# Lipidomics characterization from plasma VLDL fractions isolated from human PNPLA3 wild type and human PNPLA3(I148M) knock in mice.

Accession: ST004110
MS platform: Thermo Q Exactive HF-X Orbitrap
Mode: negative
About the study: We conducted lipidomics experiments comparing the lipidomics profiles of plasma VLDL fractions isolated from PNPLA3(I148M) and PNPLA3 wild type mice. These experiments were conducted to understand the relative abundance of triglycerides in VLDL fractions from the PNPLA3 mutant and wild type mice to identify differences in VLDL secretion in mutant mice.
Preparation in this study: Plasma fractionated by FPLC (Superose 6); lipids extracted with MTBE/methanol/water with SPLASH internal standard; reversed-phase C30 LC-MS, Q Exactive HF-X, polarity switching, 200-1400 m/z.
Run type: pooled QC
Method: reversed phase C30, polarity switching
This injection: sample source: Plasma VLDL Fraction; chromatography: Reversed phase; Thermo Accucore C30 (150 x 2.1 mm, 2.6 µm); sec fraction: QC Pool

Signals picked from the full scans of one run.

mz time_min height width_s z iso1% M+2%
219.8451 1.00 1.0e6 4 - - -
253.8268 1.00 9.0e5 4 - - -
221.8422 1.00 7.6e5 4 - - -
265.8508 1.00 7.5e5 4 - - -
339.8533 1.00 6.0e5 4 - - -
267.8477 1.00 5.0e5 4 - - -
343.9103 1.00 4.7e5 4 - - -
206.8392 1.00 4.4e5 4 - - -
287.0023 1.00 4.0e5 6 - - -
225.8455 1.00 3.9e5 4 - - -
220.8551 1.00 3.8e5 4 - - -
238.9316 1.00 3.5e5 4 - - -
229.9202 1.00 2.9e5 4 - - -
217.8652 1.02 1.2e6 5 - - -
341.8502 1.02 5.4e5 4 - - -
241.9943 1.02 3.7e5 6 - - -
214.9879 1.03 5.2e5 6 - - -
225.0167 1.05 1.2e6 9 1 8 -
293.0047 1.06 7.3e5 12 - - -
239.0925 1.12 4.4e5 10 - - -
248.9050 1.17 3.7e5 30 - - -
305.1186 1.19 3.0e5 11 1 23 -
211.0972 1.20 4.4e5 10 - - -
242.1763 1.22 4.7e5 10 1 15 -
209.0945 1.29 5.3e5 9 1 9 -
225.0717 1.31 8.2e5 9 1 10 -
248.8975 1.34 4.2e5 18 - - -
355.0291 1.34 3.5e5 6 - - -
311.0829 1.35 5.2e5 6 1 22 -
293.1762 1.40 7.5e5 10 1 19 -
237.1260 1.40 5.2e5 10 1 14 -
239.1290 1.40 3.8e5 9 1 13 -
248.9853 1.49 6.1e5 123 - - -
249.0485 1.55 4.5e5 13 - - -
447.9726 1.59 3.6e5 9 1 33 37
208.0976 1.61 6.1e5 9 1 13 -
265.1576 1.61 3.6e5 11 1 15 -
429.0478 1.62 4.9e5 10 1 28 -
248.9024 1.64 5.1e5 22 - - -
265.1481 1.67 4.0e5 12 1 16 -
297.1531 1.71 5.9e5 12 1 22 -
249.0454 1.73 5.3e5 5 - - -
249.0500 1.83 3.7e5 7 - - -
248.9003 1.89 5.2e5 25 - - -
235.9261 1.92 5.9e6 4 1 4 -
231.9316 1.92 1.6e6 4 - - -
207.9309 1.92 4.3e5 4 - - -
233.9308 1.92 3.7e5 4 - - -
311.1690 2.03 1.3e6 13 1 18 -
249.0429 2.04 4.6e5 20 - - -
477.0678 2.10 3.6e5 10 1 35 -
503.0671 2.12 6.0e5 11 1 33 18
248.8976 2.24 3.7e5 5 - - -
249.0457 2.27 5.1e5 13 - - -
612.3316 2.28 3.0e5 13 1 35 -
524.2787 2.37 3.4e5 13 - - -
325.1845 2.39 1.0e6 17 1 21 -
231.9315 2.39 7.3e5 4 - - -
248.9011 2.44 5.3e5 26 - - -
588.3315 2.45 5.6e5 12 1 29 -
248.9044 2.45 4.3e5 13 - - -
356.9010 2.46 1.6e6 241 - - -
358.8991 2.46 7.0e5 190 - - -
312.9110 2.46 6.5e5 221 - - -
210.8837 2.46 3.0e5 8 - - -
346.8721 2.49 6.2e6 8 1 2 74
231.9315 2.49 3.8e6 5 - - -
352.8540 2.49 1.3e6 4 - - -
350.8675 2.49 8.4e5 8 - - -
232.9315 2.49 3.9e5 4 - - -
390.8707 2.51 3.2e5 4 - - -
235.9260 2.52 1.5e7 5 1 4 2
564.3312 2.52 1.2e6 11 1 31 5
207.9308 2.52 1.1e6 5 - - -
233.9306 2.52 9.1e5 5 - - -
209.9264 2.52 3.9e5 5 - - -
235.9260 2.66 8.4e6 4 1 4 -
231.9315 2.66 2.0e6 4 - - -
207.9309 2.66 7.4e5 4 - - -
233.9306 2.66 5.3e5 4 - - -
303.9138 2.66 3.2e5 7 - - -
248.9676 2.72 1.7e6 13 - - -
249.0439 2.73 5.6e5 14 - - -
249.0498 2.75 4.3e5 14 - - -
248.9018 2.83 5.3e5 19 - - -
249.0484 2.91 5.2e5 15 - - -
596.0105 2.96 4.7e5 4 - - -
585.9816 2.96 3.7e5 4 - - -
597.0114 2.96 3.6e5 4 - - -
598.0082 2.96 3.5e5 4 1 36 -
606.0394 2.96 3.3e5 4 1 35 27
577.0857 2.97 5.9e5 13 1 44 31
551.0866 2.97 4.0e5 12 - - -
239.0595 3.00 2.9e5 11 - - -
231.9315 3.08 7.4e5 5 - - -
248.8981 3.08 4.9e5 5 - - -
540.3313 3.19 7.4e6 11 1 28 6
248.9930 3.20 3.3e5 177 - - -
480.3099 3.20 3.3e5 10 1 30 -
248.9045 3.28 4.6e5 9 - - -
248.9004 3.35 6.4e5 16 - - -
572.3849 3.37 3.0e5 10 - - -
573.3908 3.38 4.4e6 10 1 29 7
566.3470 3.41 1.2e6 11 1 31 7
560.8760 3.41 4.8e5 227 - - -
249.0418 3.47 3.5e5 9 - - -
485.3384 3.52 1.3e6 10 1 27 5
248.9042 3.70 5.2e5 7 - - -
248.8980 3.73 5.3e5 5 - - -
249.0414 3.74 4.0e5 5 - - -
249.0454 3.88 6.2e5 37 - - -
248.9535 3.95 3.0e5 39 - - -
249.0495 4.03 3.9e5 7 - - -
248.9013 4.06 6.0e5 6 - - -
248.9929 4.09 3.0e5 22 - - -
235.9261 4.12 1.8e7 4 1 4 -
231.9316 4.12 4.7e6 4 - - -
207.9309 4.12 1.3e6 4 - - -
233.9307 4.12 1.0e6 4 - - -
210.8838 4.12 3.3e5 4 - - -
248.8982 4.18 5.9e5 4 - - -
248.9045 4.21 4.9e5 9 - - -
249.0438 4.22 6.2e5 21 - - -
248.9930 4.34 3.1e5 11 - - -
581.1409 4.37 3.4e5 10 1 50 38
625.1053 4.37 3.0e5 13 1 54 39
248.9675 4.38 1.6e6 21 - - -
239.0595 4.38 6.0e5 10 - - -
223.0282 4.38 3.2e5 11 - - -
651.1050 4.40 4.9e5 14 1 51 39
249.0455 4.55 6.1e5 9 - - -
568.3626 4.55 3.7e5 14 1 30 -
248.9536 4.55 3.2e5 13 - - -
231.9316 4.58 7.2e5 4 - - -
249.0493 4.65 4.4e5 5 - - -
249.0417 4.72 4.6e5 8 - - -
248.9930 4.75 3.4e5 20 - - -
352.2861 4.86 1.5e6 10 1 23 4
248.9012 4.86 6.0e5 9 - - -
568.3626 4.97 4.1e6 11 1 33 7
248.9051 5.01 4.7e5 21 - - -
248.9536 5.04 3.2e5 50 - - -
249.0442 5.12 6.7e5 38 - - -
248.8991 5.22 6.8e5 19 - - -
249.0504 5.22 3.3e5 4 - - -
231.9315 5.61 9.5e5 4 - - -
249.0415 5.62 4.6e5 8 - - -
248.8978 5.76 5.7e5 9 - - -
249.0455 5.83 6.6e5 6 - - -
248.9409 5.89 3.3e5 33 - - -
248.9675 6.00 1.8e6 6 - - -
249.0444 6.08 6.8e5 13 - - -
249.0414 6.10 4.0e5 7 - - -
248.8978 6.11 5.3e5 10 - - -
655.1603 6.13 1.3e6 8 1 51 39
313.0788 6.13 8.2e5 11 1 22 15
725.1230 6.14 4.1e5 11 1 61 -
248.9930 6.19 3.5e5 84 - - -
248.9675 6.25 1.7e6 8 - - -
249.0026 6.37 3.0e5 34 - - -
249.0483 6.40 7.0e5 21 - - -
248.8981 6.46 6.1e5 8 - - -
570.8905 6.56 4.7e5 25 - - -
606.8490 6.56 3.7e5 56 1 24 93
604.8514 6.56 3.3e5 30 1 20 -
620.8644 6.58 5.1e5 55 1 19 78
572.8877 6.58 4.9e5 23 1 21 61
584.9061 6.58 4.1e5 36 1 24 109
618.8675 6.58 4.0e5 51 - - -
588.9000 6.58 3.3e5 32 1 16 -
249.0443 6.59 8.4e5 16 - - -
248.9445 6.61 3.3e5 31 - - -
248.9055 6.67 4.9e5 8 - - -
656.8227 6.68 3.1e5 27 - - -
249.0061 6.74 3.2e5 41 - - -
248.8991 6.79 8.8e5 32 - - -
249.0493 6.85 6.0e5 11 - - -
248.9535 6.85 4.9e5 132 - - -
248.9675 6.88 2.1e6 5 - - -
249.0443 7.04 8.8e5 18 - - -
248.9061 7.04 4.0e5 15 - - -
248.9405 7.10 3.4e5 53 - - -
248.9026 7.22 8.5e5 20 - - -
249.0409 7.22 4.3e5 5 - - -
249.0021 7.23 3.2e5 18 - - -
465.3047 7.26 2.7e6 6 1 32 5
746.6150 7.34 8.3e5 44 1 31 -
745.6116 7.38 1.7e6 44 - - -
725.6428 7.38 4.5e5 44 - - -
516.9186 7.39 3.5e5 20 - - -
729.1795 7.41 5.7e6 5 1 68 50
239.0596 7.41 1.3e6 5 - - -
313.0787 7.41 1.3e6 5 1 25 14
223.0282 7.41 9.1e5 5 - - -
426.9680 7.41 5.6e5 10 - - -
280.9399 7.41 5.2e5 54 - - -
504.9004 7.41 4.0e5 18 1 23 60
518.9158 7.41 3.8e5 11 1 19 87
552.8772 7.41 3.3e5 13 1 23 83
502.9031 7.41 3.2e5 70 - - -
841.1739 7.41 3.1e5 8 - - -
797.1667 7.42 5.8e5 9 1 73 37
248.9010 7.57 8.6e5 22 - - -
249.0460 7.59 8.5e5 25 - - -
248.8972 7.59 5.1e5 6 - - -
249.0414 7.69 5.5e5 16 - - -
248.9929 7.88 4.9e5 143 - - -
248.9048 7.94 6.6e5 11 - - -
249.0458 7.96 8.6e5 65 - - -
249.0060 8.04 3.5e5 41 - - -
249.0493 8.10 6.4e5 6 - - -
249.0037 8.31 3.3e5 57 - - -
312.0427 8.41 3.6e5 70 - - -
248.9404 8.41 3.5e5 11 - - -
249.0017 8.41 3.0e5 9 - - -
248.8971 8.56 6.5e5 17 - - -
803.1984 8.60 7.6e6 6 1 75 59
239.0596 8.60 4.5e6 6 - - -
223.0282 8.60 3.3e6 6 - - -
871.1858 8.60 1.1e6 8 1 75 53
313.0787 8.60 6.9e5 6 1 25 16
240.0583 8.60 6.3e5 6 1 11 -
426.9680 8.60 6.0e5 9 - - -
241.0563 8.60 4.8e5 6 - - -
224.0270 8.60 4.8e5 6 1 12 -
225.0248 8.60 3.7e5 6 - - -
793.1696 8.62 3.6e5 7 1 56 102
346.8721 8.63 1.6e6 3 - - -
902.1152 8.63 6.5e5 3 1 79 69
560.8762 8.63 5.1e5 3 - - -
894.0851 8.63 3.6e5 3 - - -
249.0501 8.79 4.2e5 7 - - -
248.9535 8.82 4.5e5 87 - - -
736.5207 8.85 8.6e5 7 1 44 15
249.0060 8.85 3.4e5 26 - - -
249.0021 8.87 2.9e5 47 - - -
248.9045 8.90 6.2e5 10 - - -
249.0454 8.97 8.4e5 13 - - -
249.0413 9.09 5.1e5 4 - - -
249.0486 9.12 7.5e5 8 - - -
248.9403 9.12 3.4e5 53 - - -
249.0421 9.24 7.2e5 9 - - -
249.0444 9.27 8.6e5 28 - - -
248.8975 9.27 6.3e5 4 - - -
249.0491 9.33 6.3e5 11 - - -
248.9447 9.42 3.2e5 21 - - -
346.8720 9.43 1.2e6 4 - - -
348.8697 9.45 7.8e5 4 - - -
248.8980 9.54 7.1e5 18 - - -
248.9041 9.58 7.4e5 4 - - -
346.8720 9.71 1.4e6 4 - - -
348.8697 9.71 1.0e6 6 - - -
249.0471 9.79 8.2e5 5 - - -
249.0061 9.82 3.5e5 46 - - -
426.9680 9.85 5.9e5 9 1 11 -
877.2172 9.86 7.8e6 6 1 82 70
239.0596 9.86 4.8e6 6 - - -
223.0281 9.86 3.6e6 6 - - -
313.0787 9.86 1.8e6 6 1 22 13
248.8993 9.86 7.7e5 13 - - -
240.0586 9.86 5.9e5 6 1 14 -
867.1882 9.86 5.3e5 6 1 70 98
224.0270 9.86 4.8e5 6 - - -
241.0564 9.86 4.4e5 6 - - -
297.0475 9.86 3.6e5 5 - - -
225.0248 9.86 3.3e5 6 - - -
945.2046 9.87 1.7e6 7 1 74 72
249.0488 9.95 6.2e5 6 - - -
248.9493 9.95 3.0e5 13 - - -
248.9675 10.02 2.9e6 17 - - -
346.8720 10.05 8.8e5 5 - - -
248.9045 10.07 6.8e5 7 - - -
249.0439 10.15 9.1e5 32 - - -
248.9005 10.25 8.6e5 17 - - -
212.9105 10.26 3.5e5 4 - - -
248.9405 10.31 3.9e5 48 - - -
249.0021 10.34 3.1e5 43 - - -
248.9446 10.35 3.2e5 23 - - -
701.5850 10.37 3.0e5 35 1 67 -
248.8999 10.62 9.1e5 26 - - -
249.0497 10.62 5.8e5 12 - - -
248.9535 10.62 5.2e5 136 - - -
745.5528 10.63 4.3e5 9 - - -
248.9675 10.89 2.4e6 12 - - -
249.0482 11.03 7.5e5 4 - - -
249.0019 11.05 3.3e5 11 - - -
951.2359 11.11 6.8e6 6 1 94 85
313.0788 11.11 2.6e6 6 1 19 12
239.0596 11.11 2.1e6 6 - - -
223.0282 11.11 1.9e6 6 - - -
941.2069 11.11 5.7e5 7 1 75 87
224.0271 11.11 3.0e5 6 - - -
1019.2235 11.12 2.1e6 8 1 85 80
426.9680 11.12 6.5e5 8 - - -
297.0473 11.12 5.1e5 6 - - -
249.0420 11.22 8.3e5 10 - - -
800.5464 11.25 5.2e5 18 1 50 16
248.9493 11.25 3.2e5 21 - - -
248.9049 11.33 5.7e5 14 - - -
850.5618 11.37 5.6e5 10 1 47 20
346.8720 11.45 1.1e6 5 - - -
348.8696 11.45 7.5e5 5 - - -
356.9009 11.45 4.5e5 6 - - -
249.0062 11.45 3.8e5 47 - - -
857.5200 11.51 7.7e5 7 1 51 22
826.5616 11.60 6.2e5 11 - - -
883.5357 11.61 4.6e5 8 1 56 14
827.5649 11.65 3.3e5 13 1 27 -
248.9446 11.67 3.6e5 28 - - -
248.9676 11.70 3.0e6 7 - - -
248.9023 11.71 9.0e5 21 - - -
346.8720 11.76 1.4e6 4 - - -
348.8697 11.76 1.0e6 4 - - -
560.8758 11.76 3.1e5 5 - - -
249.0413 11.82 5.9e5 17 - - -
249.0017 11.85 3.6e5 23 - - -
248.9407 11.85 3.5e5 66 - - -
248.9580 11.86 1.0e6 401 - - -
346.8721 11.88 1.2e6 4 - - -
248.9535 11.88 5.0e5 27 - - -
249.0454 11.90 9.0e5 30 - - -
248.8977 11.90 7.5e5 6 - - -
800.5463 11.99 3.1e5 11 1 56 -
346.8721 12.05 1.1e6 3 - - -
348.8696 12.05 7.6e5 3 - - -
356.9011 12.05 5.2e5 3 - - -
828.5643 12.05 4.3e5 7 1 60 -
719.5877 12.05 3.1e5 18 1 47 44
249.0498 12.12 5.9e5 9 - - -
797.6041 12.15 1.3e6 17 - - -
747.5675 12.18 2.7e6 8 1 41 10
777.6353 12.18 4.2e5 10 1 55 -
850.5619 12.20 1.3e7 9 1 53 17
798.6074 12.20 6.4e5 16 - - -
918.5497 12.20 5.3e5 10 1 57 17
230.0472 12.21 4.8e5 349 1 13 -
249.0434 12.24 8.4e5 14 - - -
729.6165 12.26 3.3e6 28 1 49 16
709.6478 12.26 7.2e5 18 1 48 -
876.5775 12.27 1.0e6 10 - - -
249.0057 12.27 3.3e5 18 - - -
514.9215 12.29 3.8e5 17 - - -
1017.2257 12.29 3.4e5 8 1 71 47
1093.2420 12.30 3.2e6 10 1 99 91
297.0474 12.30 5.8e5 8 - - -
241.0563 12.30 4.4e5 8 - - -
225.0247 12.30 3.5e5 9 - - -
1025.2550 12.31 1.2e7 8 1 94 88
239.0596 12.31 4.4e6 8 - - -
313.0787 12.31 3.5e6 8 1 22 12
223.0281 12.31 3.4e6 8 - - -
240.0584 12.31 5.8e5 7 1 16 -
224.0269 12.31 5.3e5 8 - - -
540.8582 12.31 4.8e5 17 - - -
387.0975 12.31 3.3e5 5 1 33 -
248.9050 12.33 6.9e5 9 - - -
877.5809 12.33 5.5e5 10 1 34 -
472.9359 12.33 3.0e5 17 - - -
782.6393 12.36 5.2e6 10 1 47 11
850.6256 12.36 3.1e5 8 1 47 -
248.9623 12.37 6.1e6 12 1 9 2
426.9680 12.37 1.4e6 18 - - -
470.9390 12.37 5.3e5 17 1 21 -
384.9356 12.37 4.6e5 16 - - -
398.8863 12.37 4.1e5 10 - - -
456.9604 12.37 3.8e5 10 - - -
357.1032 12.39 1.3e7 77 1 12 2
329.1081 12.39 2.3e6 77 - - -
312.0428 12.39 1.3e6 10 1 7 -
396.8912 12.39 9.1e5 10 - - -
280.9398 12.39 9.0e5 10 - - -
248.9005 12.39 8.9e5 35 - - -
343.0873 12.39 8.5e5 57 1 14 -
383.0799 12.39 6.6e5 13 1 16 -
500.9063 12.40 3.4e5 17 1 18 -
248.9852 12.42 1.4e6 21 - - -
516.9186 12.42 8.0e5 17 - - -
538.8610 12.42 6.6e5 17 - - -
552.8769 12.42 6.4e5 17 1 20 88
468.9418 12.42 6.3e5 17 1 17 -
484.9547 12.42 3.9e5 17 1 21 -
293.1762 12.42 3.9e5 21 1 24 -
458.8946 12.42 3.5e5 16 - - -
740.5480 12.43 7.6e6 8 1 42 10
504.9003 12.43 9.3e5 17 - - -
502.9032 12.43 8.4e5 17 - - -
520.9125 12.43 6.4e5 17 - - -
550.8803 12.43 5.4e5 17 1 23 -
248.8962 12.43 5.1e5 5 - - -
536.8640 12.43 5.0e5 17 - - -
739.5416 12.43 4.7e5 8 - - -
482.9576 12.43 4.2e5 17 - - -
586.8381 12.43 3.0e5 16 - - -
249.0019 12.44 3.7e5 17 - - -
518.9156 12.46 8.5e5 17 - - -
506.8972 12.46 6.0e5 17 1 22 -
248.9534 12.49 3.6e5 11 - - -
249.0483 12.50 7.6e5 7 - - -
762.5095 12.52 1.4e6 7 1 49 14
249.0062 12.53 3.1e5 11 - - -
